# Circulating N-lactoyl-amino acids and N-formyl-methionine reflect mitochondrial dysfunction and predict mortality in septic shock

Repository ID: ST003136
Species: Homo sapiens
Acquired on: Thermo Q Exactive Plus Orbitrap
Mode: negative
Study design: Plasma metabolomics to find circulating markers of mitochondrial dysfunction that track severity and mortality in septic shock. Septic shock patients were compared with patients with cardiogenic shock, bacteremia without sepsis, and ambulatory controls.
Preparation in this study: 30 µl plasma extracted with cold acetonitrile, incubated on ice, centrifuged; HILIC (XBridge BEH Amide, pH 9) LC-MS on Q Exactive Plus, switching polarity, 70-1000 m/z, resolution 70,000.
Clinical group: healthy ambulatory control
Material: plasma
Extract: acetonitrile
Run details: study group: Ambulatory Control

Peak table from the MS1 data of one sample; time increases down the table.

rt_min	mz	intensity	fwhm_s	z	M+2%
2.57	179.038	1.2e5	51	-	-
2.57	143.071	1.1e5	24	-	-
2.57	157.051	9.8e4	15	-	-
2.57	328.162	9.6e4	6	-	-
2.57	96.978	8.8e4	13	-	-
2.57	295.112	8.2e4	10	-	-
2.57	232.925	8.2e4	8	-	-
2.57	197.093	7.5e4	14	-	-
2.57	474.263	7.0e4	22	-	-
2.57	184.000	6.3e4	9	-	-
2.57	225.077	6.2e4	10	-	-
2.57	180.067	5.4e4	13	-	-
2.57	389.091	5.1e4	13	-	-
2.57	185.082	5.0e4	13	-	-
2.57	264.088	4.8e4	10	-	-
2.57	311.169	4.6e4	11	-	-
2.57	223.020	4.4e4	15	-	-
2.57	447.295	4.3e4	13	-	-
2.57	325.185	4.2e4	16	-	-
2.57	168.067	3.8e4	29	-	-
2.57	201.077	3.7e4	28	-	-
2.57	187.038	3.5e4	9	-	-
2.57	241.120	3.3e4	15	-	-
2.57	126.002	3.2e4	8	-	-
2.57	156.999	3.2e4	52	-	-
2.60	113.024	5.8e5	8	1	-
2.60	76.970	4.2e5	10	-	-
2.60	196.994	2.9e5	11	-	-
2.60	154.947	2.8e5	10	-	-
2.60	92.035	2.8e5	90	-	-
2.60	83.014	2.4e5	10	-	-
2.60	192.067	2.2e5	13	1	-
2.60	139.007	2.0e5	13	1	-
2.60	103.015	1.9e5	9	-	-
2.60	88.004	1.4e5	11	-	-
2.60	174.955	1.3e5	10	-	-
2.60	253.108	1.1e5	10	-	-
2.60	205.012	1.1e5	11	-	-
2.60	232.979	1.0e5	11	-	-
2.60	115.945	8.7e4	11	-	-
2.60	102.020	8.4e4	18	-	-
2.60	171.066	7.9e4	16	-	-
2.60	224.062	7.3e4	9	-	-
2.60	187.061	7.2e4	20	-	-
2.60	169.087	7.1e4	14	-	-
2.60	187.098	6.6e4	15	-	-
2.60	127.077	6.6e4	15	-	-
2.60	200.986	6.4e4	10	-	-
2.60	128.010	6.2e4	14	-	-
2.60	185.046	6.1e4	14	-	-
2.60	247.059	5.5e4	10	-	-
2.60	201.113	5.3e4	11	-	-
2.60	471.242	5.1e4	11	-	-
2.60	186.114	5.0e4	11	-	-
2.60	220.945	4.6e4	15	-	-
2.60	120.017	4.5e4	11	-	-
2.60	242.104	4.0e4	16	-	-
2.60	108.046	3.7e4	13	-	-
2.60	168.030	3.7e4	10	-	-
2.60	136.991	3.6e4	32	-	-
2.60	155.947	3.4e4	8	-	-
2.62	232.029	5.3e5	13	1	-
2.62	127.999	3.8e5	16	-	-
2.62	218.031	3.7e5	16	-	-
2.62	209.046	3.1e5	13	1	-
2.62	331.177	3.0e5	11	1	-
2.62	131.035	2.7e5	18	-	-
2.62	157.087	2.5e5	22	-	-
2.62	99.007	2.4e5	15	-	-
2.62	293.176	2.0e5	19	1	-
2.62	202.109	2.0e5	14	1	-
2.62	173.958	1.9e5	10	-	-
2.62	181.010	1.4e5	13	-	-
2.62	180.034	1.3e5	10	-	-
2.62	265.144	1.2e5	10	-	-
2.62	213.077	1.1e5	15	-	-
2.62	134.973	9.9e4	13	-	-
2.62	254.961	9.4e4	11	-	-
2.62	246.981	9.2e4	11	-	-
2.62	189.113	9.1e4	11	-	-
2.62	158.950	8.8e4	10	-	-
2.62	112.004	8.8e4	10	-	-
2.62	285.207	8.4e4	13	-	-
2.62	182.032	8.4e4	15	-	-
2.62	116.063	8.1e4	13	-	-
2.62	147.030	8.1e4	18	-	-
2.62	265.033	7.8e4	10	-	-
2.62	137.024	7.6e4	25	-	-
2.62	100.988	7.6e4	15	-	-
2.62	166.984	7.1e4	15	-	-
2.62	114.934	7.1e4	17	-	-
2.62	114.056	6.4e4	15	-	-
2.62	144.067	6.2e4	15	-	-
2.62	154.051	6.2e4	17	-	-
2.62	288.620	6.2e4	10	-	-
2.62	193.051	5.9e4	11	-	-
2.62	283.192	5.9e4	13	-	-
2.62	112.015	5.6e4	14	-	-
2.62	198.966	5.5e4	11	-	-
2.62	497.276	5.4e4	19	-	-
2.62	156.001	5.1e4	24	-	-
2.62	188.939	4.7e4	18	-	-
2.62	227.093	4.3e4	13	-	-
2.62	190.051	4.2e4	9	-	-
2.62	197.994	3.8e4	8	-	-
2.62	179.072	3.6e4	9	-	-
2.62	511.219	3.6e4	20	-	-
2.62	114.936	3.5e4	38	-	-
2.62	99.926	3.2e4	17	-	-
2.62	188.002	3.1e4	16	-	-
2.64	136.052	1.5e5	17	-	-
2.64	143.035	1.4e5	11	-	-
2.64	446.292	1.3e5	14	-	-
2.64	204.971	1.3e5	18	-	-
2.64	154.062	8.3e4	17	-	-
2.64	164.978	7.1e4	10	-	-
2.64	537.251	6.8e4	24	-	-
2.64	173.082	6.7e4	14	-	-
2.64	100.986	6.6e4	19	-	-
2.64	166.051	6.5e4	15	-	-
2.64	194.906	6.2e4	19	-	-
2.64	499.292	5.9e4	11	-	-
2.64	313.120	4.5e4	25	-	-
2.64	237.062	4.0e4	19	-	-
2.64	179.035	3.6e4	14	-	-
2.64	198.065	3.2e4	10	-	-
2.64	164.035	3.1e4	10	-	-
2.66	118.041	3.3e5	18	-	-
2.66	92.023	1.7e5	20	-	-
2.66	367.104	1.5e5	14	1	-
2.66	161.056	1.2e5	14	-	-
2.66	137.036	1.0e5	13	-	-
2.66	122.976	9.7e4	31	-	-
2.66	117.051	9.4e4	5	-	-
2.66	158.046	8.4e4	14	-	-
2.66	89.043	6.8e4	15	-	-
2.66	161.082	6.7e4	18	-	-
2.66	245.093	5.0e4	14	-	-
2.66	270.943	4.8e4	20	-	-
2.66	105.019	4.4e4	19	-	-
2.66	214.145	3.7e4	10	-	-
2.66	162.960	3.6e4	15	-	-
2.68	221.035	1.4e5	11	-	-
2.68	208.935	1.2e5	14	-	-
2.68	117.051	1.0e5	5	-	-
2.68	149.046	8.9e4	15	-	-
2.68	194.004	7.9e4	18	-	-
2.68	183.061	7.5e4	15	-	-
2.68	281.052	4.4e4	8	-	-
2.68	210.932	3.7e4	15	-	-
2.68	206.968	3.5e4	11	-	-
2.68	117.063	3.0e4	23	-	-
2.70	213.017	5.8e5	13	-	-
2.70	219.038	4.6e5	13	-	-
2.70	215.015	2.2e5	13	-	-
2.70	90.016	1.6e5	19	-	-
2.70	190.994	1.2e5	18	-	-
2.70	98.967	6.6e4	15	-	-
2.70	265.057	4.2e4	11	-	-
2.70	151.997	4.1e4	22	-	-
2.70	90.028	4.0e4	14	-	-
2.70	142.996	3.5e4	18	-	-
2.70	204.979	3.0e4	10	-	-
2.72	209.068	6.2e5	14	1	-
2.72	172.022	1.8e5	25	-	-
2.72	96.970	1.7e5	13	-	-
2.72	570.341	1.4e5	28	1	-
2.72	117.051	1.3e5	15	-	-
2.72	117.097	9.5e4	10	-	-
2.72	140.047	8.2e4	11	-	-
2.72	148.983	5.5e4	14	-	-
2.72	151.993	3.9e4	14	-	-
2.72	310.015	3.9e4	14	-	-
2.72	228.028	3.8e4	17	-	-
2.72	271.077	3.3e4	9	-	-
2.74	86.982	1.6e5	20	-	-
2.74	86.970	1.2e5	24	-	-
2.74	130.011	1.1e5	20	-	-
2.74	87.020	5.3e4	10	-	-
2.74	260.064	5.3e4	8	-	-
2.74	339.002	4.7e4	6	-	-
2.74	222.937	3.0e4	9	-	-
2.77	125.036	2.1e5	10	-	-
2.77	227.087	1.9e5	17	-	-
2.77	221.067	1.7e5	15	-	-
2.77	167.066	1.5e5	14	-	-
2.77	117.014	9.2e4	11	-	-
2.77	215.990	5.0e4	14	-	-
2.77	74.962	3.9e4	13	-	-
2.77	348.104	3.2e4	9	-	-
2.79	257.078	6.1e5	10	1	-
2.79	320.074	3.0e5	8	1	-
2.79	203.027	1.7e5	16	-	-
2.79	197.022	1.1e5	9	-	-
2.79	203.043	1.0e5	11	-	-
2.79	144.967	8.1e4	14	-	-
2.79	317.099	7.1e4	10	-	-
2.79	345.094	5.7e4	10	-	-
2.79	337.005	5.2e4	6	-	-
2.79	184.098	4.5e4	33	-	-
2.79	225.009	4.5e4	13	-	-
2.79	199.038	3.7e4	11	-	-
2.79	205.040	3.5e4	8	-	-
2.79	101.981	3.4e4	9	-	-
2.79	199.019	3.0e4	9	-	-
2.81	128.035	7.2e5	14	-	-
2.81	143.108	7.0e5	23	1	-
2.81	127.001	2.2e5	30	-	-
2.81	165.092	1.2e5	24	-	-
2.81	349.202	9.1e4	20	1	-
2.81	146.966	8.9e4	8	-	-
2.81	218.989	7.2e4	16	-	-
2.81	227.054	6.3e4	15	-	-
2.81	119.947	5.7e4	10	-	-
2.81	73.041	4.6e4	23	-	-
2.81	230.064	4.3e4	16	-	-
2.81	196.048	4.0e4	6	-	-
2.81	300.040	3.4e4	15	-	-
2.81	166.027	3.2e4	19	-	-
2.83	200.017	5.1e5	16	-	-
2.83	169.012	2.5e5	25	-	-
2.83	221.999	1.1e5	15	-	-
2.83	436.136	5.8e4	5	-	-
2.83	147.978	5.7e4	16	-	-
2.83	263.029	5.6e4	8	-	-
2.83	117.061	4.8e4	22	-	-
2.83	212.981	4.1e4	15	-	-
2.83	343.078	3.7e4	10	-	-
2.83	171.986	3.2e4	9	-	-
2.85	197.007	3.8e5	16	1	-
2.85	261.075	1.2e5	11	-	-
2.85	87.020	4.7e4	9	-	-
2.87	129.019	6.7e5	8	-	-
2.87	145.025	1.3e5	24	-	-
2.87	125.024	1.2e5	25	-	-
2.87	288.049	6.6e4	9	-	-
2.87	361.102	6.3e4	10	-	-
2.87	349.091	4.1e4	15	-	-
2.87	239.080	3.9e4	11	-	-
2.87	352.101	3.6e4	8	-	-
2.87	94.005	3.6e4	25	-	-
2.89	330.085	7.5e5	18	1	-
2.89	391.126	2.0e5	18	1	-
2.89	84.009	1.6e5	68	-	-
2.89	200.033	1.4e5	10	-	-
2.89	199.059	7.3e4	20	-	-
2.89	349.243	4.7e4	20	-	-
2.89	155.007	4.5e4	24	-	-
2.89	230.953	4.2e4	15	-	-
2.89	291.059	4.1e4	13	-	-
2.89	339.052	3.7e4	11	-	-
2.89	179.048	3.3e4	6	-	-
2.89	174.996	3.2e4	9	-	-
2.91	151.087	3.1e5	14	-	-
2.91	119.060	1.1e5	24	-	-
2.91	87.036	1.1e5	10	-	-
2.91	117.098	9.5e4	10	-	-
2.91	90.048	9.0e4	10	-	-
2.91	71.050	8.2e4	27	-	-
2.91	242.052	6.9e4	11	-	-
2.91	217.089	4.9e4	8	-	-
2.91	230.967	4.9e4	14	-	-
2.93	128.035	7.0e5	5	1	-
2.93	151.019	4.8e5	5	-	-
2.93	150.964	3.2e5	11	-	-
2.93	151.017	1.9e5	13	-	-
2.93	117.052	1.1e5	10	-	-
2.93	117.014	8.3e4	11	-	-
2.93	151.004	7.9e4	5	-	-
2.93	151.015	7.8e4	5	-	-
2.93	247.014	6.1e4	19	-	-
2.93	119.068	4.5e4	24	-	-
2.93	232.950	4.3e4	14	-	-
2.93	215.025	4.2e4	16	-	-
2.93	157.051	3.3e4	15	-	-
2.96	261.024	3.7e5	11	1	-
2.96	264.034	2.6e5	11	-	-
2.96	154.000	9.0e4	11	-	-
2.96	239.043	9.0e4	10	-	-
2.96	269.089	8.0e4	9	-	-
2.96	303.076	7.4e4	14	-	-
2.96	280.069	7.0e4	15	-	-
2.96	297.059	6.4e4	16	-	-
2.96	130.023	6.1e4	9	-	-
2.98	304.056	1.8e5	15	-	-
2.98	407.045	5.3e4	9	-	-
2.98	291.071	3.9e4	8	-	-
2.98	600.341	3.7e4	11	-	-
2.98	276.998	3.6e4	8	-	-
2.98	139.077	3.1e4	11	-	-
3.00	133.051	2.3e5	25	-	-
3.00	352.067	1.9e5	13	1	-
3.00	236.004	1.8e5	16	-	-
3.00	108.020	1.3e5	15	-	-
3.00	155.071	1.1e5	25	-	-
3.00	383.001	6.1e4	8	-	-
3.00	188.982	6.0e4	13	-	-
3.00	267.074	4.3e4	11	-	-
3.00	582.244	4.2e4	31	-	-
3.00	283.006	3.9e4	10	-	-
3.00	315.033	3.9e4	14	-	-
3.00	120.057	3.8e4	26	-	-
3.00	128.045	3.4e4	14	-	-
3.00	73.017	3.3e4	29	-	-
3.00	410.025	3.0e4	6	-	-
3.02	214.022	7.4e5	16	-	-
3.02	208.985	4.0e5	15	1	35
3.02	141.092	1.8e5	6	-	-
3.02	233.029	1.7e5	11	-	-
3.02	255.011	1.3e5	14	-	-
3.02	213.001	1.0e5	14	-	-
3.02	236.043	9.0e4	14	-	-
3.02	413.108	9.0e4	13	-	-
3.02	347.024	7.9e4	9	-	-
3.02	341.015	7.6e4	9	-	-
3.02	149.082	5.4e4	11	-	-
3.02	313.079	5.1e4	20	-	-
3.02	270.985	4.0e4	8	-	-
3.02	341.110	3.5e4	9	-	-
3.02	311.064	3.3e4	13	-	-
3.02	255.037	3.3e4	14	-	-
3.02	91.040	3.3e4	6	-	-
3.02	501.236	3.1e4	15	-	-
3.02	337.014	3.1e4	13	-	-
3.04	131.071	5.3e5	23	1	-
3.04	161.046	1.9e5	64	-	-
3.04	333.084	1.1e5	10	-	-
3.04	284.089	9.9e4	12	-	-
3.04	235.009	6.1e4	10	-	-
3.04	416.022	3.7e4	25	-	-
3.04	157.051	3.6e4	10	-	-
3.04	295.004	3.4e4	14	-	-
3.04	365.035	3.3e4	7	-	-
3.04	228.975	3.3e4	11	-	-
3.04	303.036	3.2e4	11	-	-
3.04	216.014	3.1e4	15	-	-
3.06	91.030	2.5e5	20	-	-
3.06	343.053	1.8e5	14	1	-
3.06	177.041	1.1e5	42	-	-
3.06	130.041	3.5e4	30	-	-
3.08	124.002	2.1e5	32	-	-
3.08	268.059	7.6e4	5	-	-
3.08	329.057	6.1e4	12	-	-
3.08	204.971	4.7e4	6	-	-
3.08	313.043	4.0e4	17	-	-
3.10	97.041	3.6e5	91	-	-
3.10	260.054	6.3e4	9	-	-
3.10	135.012	5.7e4	32	-	-
3.10	349.102	4.7e4	19	-	-
3.10	334.088	3.4e4	7	-	-
3.12	141.092	3.7e5	10	-	-
3.12	245.130	2.2e5	10	-	-
3.12	236.010	1.5e5	4	-	-
3.12	192.990	9.7e4	5	-	-
3.12	74.962	6.0e4	5	-	-
3.12	297.051	5.5e4	5	-	-
3.12	319.033	3.6e4	20	-	-
3.14	422.121	1.5e5	6	-	-
3.14	119.947	1.3e5	5	-	-
3.14	102.038	6.3e4	123	-	-
3.16	395.096	2.0e5	7	-	-
3.16	435.090	1.3e5	5	-	-
3.16	215.015	1.1e5	15	-	-
3.16	425.121	1.1e5	7	-	-
3.16	399.021	6.9e4	8	-	-
3.16	483.162	4.5e4	6	-	-
3.16	196.843	3.7e4	5	-	-
3.18	73.030	5.5e5	33	-	-
3.18	306.058	5.5e5	8	1	-
3.18	288.922	5.1e5	7	-	-
3.18	286.925	4.9e5	7	-	-
3.18	303.083	3.1e5	11	-	-
3.18	213.017	3.0e5	13	-	-
3.18	269.151	2.7e5	6	-	-
3.18	339.051	2.3e5	7	-	-
3.18	443.075	1.7e5	7	-	-
3.18	201.027	1.6e5	9	-	-
3.18	252.946	1.5e5	6	-	-
3.18	92.026	1.3e5	18	-	-
3.18	337.041	9.6e4	8	-	-
3.18	507.224	9.0e4	18	-	-
3.18	136.028	8.4e4	8	-	-
3.18	135.971	7.5e4	17	-	-
3.18	397.024	6.2e4	7	-	-
3.18	227.104	5.2e4	9	-	-
3.18	456.979	4.8e4	6	-	-
3.18	356.140	4.6e4	5	-	-
3.18	191.011	4.1e4	11	-	-
3.18	83.014	3.8e4	18	-	-
3.20	152.884	7.2e5	11	-	-
3.20	89.025	6.5e5	108	-	-
3.20	197.068	6.2e5	11	1	-
3.20	281.106	5.4e5	7	1	43
3.20	98.025	3.6e5	146	-	-
3.20	135.895	3.0e5	17	-	-
3.20	258.992	2.8e5	13	-	-
3.20	250.949	2.4e5	7	-	-
3.20	222.033	2.0e5	8	-	-
3.20	290.920	1.5e5	8	-	-
3.20	293.998	1.4e5	11	-	-
